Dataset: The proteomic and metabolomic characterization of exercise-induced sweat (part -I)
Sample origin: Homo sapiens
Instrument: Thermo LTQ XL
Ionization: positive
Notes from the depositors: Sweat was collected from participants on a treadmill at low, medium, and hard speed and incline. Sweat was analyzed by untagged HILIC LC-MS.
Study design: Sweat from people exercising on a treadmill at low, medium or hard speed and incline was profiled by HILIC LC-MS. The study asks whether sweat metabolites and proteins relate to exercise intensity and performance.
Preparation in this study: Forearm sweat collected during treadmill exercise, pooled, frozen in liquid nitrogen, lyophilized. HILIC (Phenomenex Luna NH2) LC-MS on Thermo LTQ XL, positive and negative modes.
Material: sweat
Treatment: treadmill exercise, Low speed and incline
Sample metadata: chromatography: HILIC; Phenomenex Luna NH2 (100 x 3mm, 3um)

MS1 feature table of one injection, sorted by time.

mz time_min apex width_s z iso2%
87.091 13.15 1.3e5 1 - -
70.065 13.16 1.1e5 2 - -
72.080 13.28 1.1e5 1 - -
86.096 13.29 1.0e5 1 - -
124.086 13.30 1.3e5 2 - -
70.065 13.33 1.0e5 1 - -
86.096 13.40 1.3e5 2 - -
75.100 13.44 1.2e5 2 - -
72.081 13.46 1.1e5 4 - -
70.065 13.47 1.3e5 2 - -
83.060 13.51 1.1e5 2 - -
75.100 13.52 1.1e5 4 - -
79.990 13.59 1.2e5 3 - -
90.055 13.60 1.3e5 2 - -
73.076 13.80 9.0e4 2 - -
90.055 13.80 1.2e5 4 - -
90.091 13.86 1.2e5 2 - -
72.080 13.87 1.0e5 5 - -
73.075 13.88 1.2e5 3 - -
70.065 13.89 1.0e5 3 - -
83.060 13.91 1.1e5 2 - -
86.096 13.96 1.3e5 3 - -
83.060 13.97 1.0e5 1 - -
75.099 14.10 1.2e5 2 - -
90.092 14.16 1.0e5 2 - -
73.076 14.18 1.2e5 2 - -
72.081 14.23 1.0e5 1 - -
86.096 14.23 1.3e5 3 - -
90.091 14.25 1.0e5 4 - -
70.065 14.25 8.7e4 1 - -
105.042 14.26 1.1e5 4 - -
70.065 14.30 1.2e5 3 - -
75.100 14.33 1.2e5 3 - -
83.060 14.34 1.3e5 2 - -
87.091 14.37 1.2e5 1 - -
75.099 14.46 1.0e5 1 - -
90.092 14.47 1.0e5 1 - -
105.042 14.47 1.3e5 4 - -
70.065 14.52 1.2e5 1 - -
105.042 14.54 1.1e5 2 - -
83.060 14.55 1.3e5 8 - -
70.065 14.57 1.1e5 2 - -
75.099 14.58 1.2e5 2 - -
73.076 14.62 1.0e5 2 - -
75.099 14.63 1.2e5 1 - -
83.060 14.70 1.4e5 1 - -
73.076 14.71 1.2e5 3 - -
83.060 14.74 1.2e5 1 - -
186.892 14.78 1.3e5 1 - -
86.096 14.92 1.3e5 2 - -
273.167 14.92 9.3e4 2 - -
83.060 14.94 1.1e5 1 - -
87.091 14.96 8.7e4 1 - -
86.096 15.01 1.3e5 2 - -
86.096 15.18 1.2e5 7 - -
186.898 15.18 1.1e5 1 - -
86.096 15.23 1.3e5 4 - -
86.096 15.32 1.2e5 2 - -
83.060 15.42 1.3e5 2 - -
409.155 15.45 9.5e4 2 - -
186.900 15.47 1.2e5 1 - -
86.096 15.53 1.3e5 1 - -
70.065 15.54 1.0e5 2 - -
86.096 15.60 1.1e5 6 - -
73.076 15.65 1.2e5 5 - -
86.096 15.77 1.1e5 4 - -
217.104 15.83 1.3e5 1 - -
75.099 15.87 9.3e4 1 - -
86.096 15.88 1.3e5 4 - -
73.076 15.97 1.1e5 1 - -
139.118 16.01 1.1e5 2 - -
83.060 16.03 1.1e5 2 - -
86.096 16.11 1.3e5 3 - -
83.060 16.14 1.2e5 3 - -
83.060 16.20 1.1e5 2 - -
139.119 16.24 8.8e4 1 - -
86.096 16.28 1.1e5 2 - -
83.060 16.32 8.7e4 1 - -
73.076 16.35 9.6e4 2 - -
186.889 16.38 1.3e5 2 - -
186.871 16.41 1.3e5 2 - -
73.076 16.43 9.7e4 2 - -
409.151 16.44 1.0e5 2 - -
217.105 16.49 1.3e5 2 - -
186.878 16.54 1.3e5 1 - -
195.123 16.55 1.3e5 2 - -
73.076 16.58 1.3e5 1 - -
195.123 16.60 1.1e5 1 - -
83.060 16.67 8.7e4 1 - -
217.104 16.72 1.3e5 4 - -
83.060 16.72 1.3e5 2 - -
86.096 16.73 1.3e5 3 - -
124.086 16.73 1.3e5 8 - -
83.060 16.74 1.2e5 2 - -
124.086 16.77 1.1e5 3 - -
87.091 16.79 1.1e5 2 - -
86.096 16.80 1.1e5 2 - -
72.080 16.82 8.2e4 2 - -
124.087 16.84 1.3e5 2 - -
83.060 16.86 1.3e5 5 - -
87.091 16.87 9.9e4 3 - -
86.096 16.94 1.0e5 4 - -
83.060 16.97 1.2e5 1 - -
86.096 17.03 1.3e5 9 - -
409.152 17.07 1.1e5 2 - -
87.092 17.16 8.8e4 2 - -
86.096 17.21 1.1e5 1 - -
86.096 17.23 1.1e5 3 - -
195.122 17.25 1.3e5 6 - -
87.091 17.29 9.8e4 2 - -
217.105 17.29 9.8e4 1 - -
86.096 17.30 1.2e5 3 - -
186.872 17.31 1.3e5 2 - -
124.087 17.33 1.2e5 6 - -
195.122 17.34 1.1e5 2 - -
87.091 17.34 1.3e5 2 - -
217.104 17.35 1.1e5 2 - -
87.091 17.43 1.3e5 1 - -
73.076 17.46 9.6e4 1 - -
186.875 17.47 1.3e5 2 - -
124.086 17.49 1.3e5 6 - -
87.091 17.51 1.3e5 3 - -
83.060 17.53 1.1e5 2 - -
124.086 17.53 1.3e5 2 - -
86.096 17.60 1.2e5 1 - -
73.076 17.67 1.2e5 4 - -
186.862 17.68 1.2e5 3 - -
86.096 17.70 1.1e5 2 - -
124.086 17.76 1.1e5 2 - -
70.065 17.77 8.0e4 2 - -
87.092 17.77 9.9e4 2 - -
86.096 17.78 9.8e4 3 - -
217.104 17.78 1.2e5 2 - -
217.105 17.81 9.5e4 1 - -
72.080 17.85 1.1e5 1 - -
86.097 17.91 1.3e5 1 - -
87.091 17.91 1.1e5 6 - -
83.060 18.05 8.7e4 2 - -
86.096 18.12 1.3e5 2 - -
90.055 18.14 9.6e4 1 - -
72.081 18.15 9.6e4 1 - -
195.123 18.16 1.1e5 2 - -
86.096 18.19 1.0e5 1 - -
195.123 18.24 1.3e5 8 - -
86.096 18.24 1.1e5 2 - -
217.104 18.24 1.0e5 2 - -
72.081 18.29 9.6e4 1 - -
87.091 18.38 9.1e4 3 - -
90.055 18.39 1.2e5 11 - -
186.879 18.40 1.3e5 2 - -
217.104 18.40 1.2e5 3 - -
90.055 18.48 1.1e5 3 - -
217.104 18.48 1.2e5 4 - -
186.872 18.49 1.3e5 2 - -
87.091 18.55 1.1e5 4 - -
86.096 18.58 9.9e4 1 - -
186.879 18.66 1.3e5 2 - -
87.091 18.67 1.3e5 3 - -
195.122 18.69 1.0e5 4 - -
83.060 18.71 1.0e5 1 - -
87.091 18.71 1.3e5 3 - -
73.076 18.74 1.1e5 1 - -
217.105 18.77 1.0e5 4 - -
87.091 18.80 1.1e5 1 - -
86.096 18.80 8.3e4 1 - -
90.091 18.82 8.0e4 2 - -
124.086 18.86 1.1e5 4 - -
90.055 18.87 1.2e5 4 - -
195.122 18.91 1.3e5 3 - -
87.091 18.94 1.1e5 1 - -
86.096 18.94 7.9e4 2 - -
90.055 18.94 1.0e5 2 - -
186.862 18.95 1.1e5 1 - -
87.091 18.98 1.1e5 2 - -
83.060 18.99 1.0e5 1 - -
124.086 19.03 1.2e5 7 - -
73.076 19.03 1.2e5 3 - -
87.091 19.04 1.1e5 6 - -
86.096 19.07 1.2e5 3 - -
87.091 19.20 1.2e5 6 - -
195.123 19.21 8.2e4 1 - -
83.060 19.23 1.2e5 3 - -
217.104 19.28 1.2e5 3 - -
72.080 19.29 8.5e4 2 - -
90.055 19.35 1.2e5 4 - -
87.091 19.36 1.1e5 4 - -
72.080 19.40 1.0e5 1 - -
186.866 19.46 1.3e5 1 - -
87.091 19.49 1.1e5 2 - -
83.060 19.49 1.0e5 2 - -
72.080 19.51 1.0e5 2 - -
86.096 19.51 9.1e4 3 - -
83.060 19.64 9.6e4 2 - -
124.086 19.66 1.2e5 7 - -
86.096 19.67 1.0e5 2 - -
90.055 19.71 1.2e5 11 - -
195.123 19.73 1.2e5 3 - -
83.060 19.77 1.0e5 1 - -
124.087 19.77 1.2e5 2 - -
86.096 19.82 1.2e5 2 - -
73.076 19.82 9.0e4 1 - -
124.086 19.83 1.3e5 2 - -
186.866 19.89 1.3e5 1 - -
86.096 19.89 1.1e5 3 - -
87.092 19.90 1.3e5 2 - -
90.055 19.93 1.3e5 8 - -
73.076 19.98 8.7e4 2 - -
195.122 20.02 1.2e5 4 - -
195.123 20.08 1.2e5 2 - -
217.104 20.14 1.3e5 1 - -
86.096 20.14 1.2e5 1 - -
87.091 20.16 1.3e5 6 - -
90.055 20.17 1.1e5 9 - -
72.080 20.18 1.0e5 2 - -
217.104 20.20 1.1e5 1 - -
186.869 20.22 1.3e5 2 - -
73.076 20.25 9.4e4 1 - -
90.055 20.28 1.2e5 8 - -
186.857 20.30 1.3e5 2 - -
87.091 20.34 1.1e5 1 - -
72.080 20.34 9.2e4 1 - -
195.122 20.37 1.3e5 5 - -
195.123 20.45 1.3e5 5 - -
90.055 20.46 1.0e5 3 - -
87.092 20.47 1.3e5 2 - -
195.122 20.49 1.2e5 3 - -
90.055 20.56 1.1e5 5 - -
87.091 20.60 1.2e5 1 - -
90.055 20.63 1.3e5 2 - -
86.096 20.63 8.9e4 2 - -
75.100 20.64 9.4e4 3 - -
217.104 20.71 1.3e5 1 - -
73.076 20.73 9.5e4 3 - -
74.060 20.73 1.2e5 1 - -
195.123 20.75 1.2e5 4 - -
70.065 20.78 8.6e4 3 - -
87.091 20.80 8.8e4 4 - -
83.060 20.82 1.2e5 1 - -
86.096 20.82 1.0e5 3 - -
87.091 20.86 1.1e5 2 - -
90.055 20.86 1.0e5 2 - -
86.096 20.87 9.6e4 1 - -
86.096 20.93 1.3e5 2 - -
90.055 20.93 1.2e5 6 - -
73.076 20.94 8.0e4 1 - -
195.122 21.06 1.1e5 2 - -
83.060 21.06 9.7e4 2 - -
86.096 21.12 9.3e4 1 - -
195.122 21.12 1.2e5 4 - -
73.076 21.13 9.0e4 1 - -
86.096 21.16 1.2e5 6 - -
70.065 21.20 7.7e4 2 - -
90.055 21.21 1.0e5 3 - -
83.060 21.24 9.8e4 2 - -
87.092 21.26 1.2e5 10 - -
124.086 21.28 1.2e5 1 - -
86.096 21.28 1.0e5 2 - -
83.060 21.29 1.1e5 2 - -
124.087 21.32 1.2e5 3 - -
74.060 21.37 1.3e5 6 - -
83.060 21.39 8.9e4 1 - -
186.882 21.39 1.3e5 1 - -
124.086 21.39 1.2e5 2 - -
87.091 21.43 1.1e5 2 - -
217.104 21.46 1.3e5 1 - -
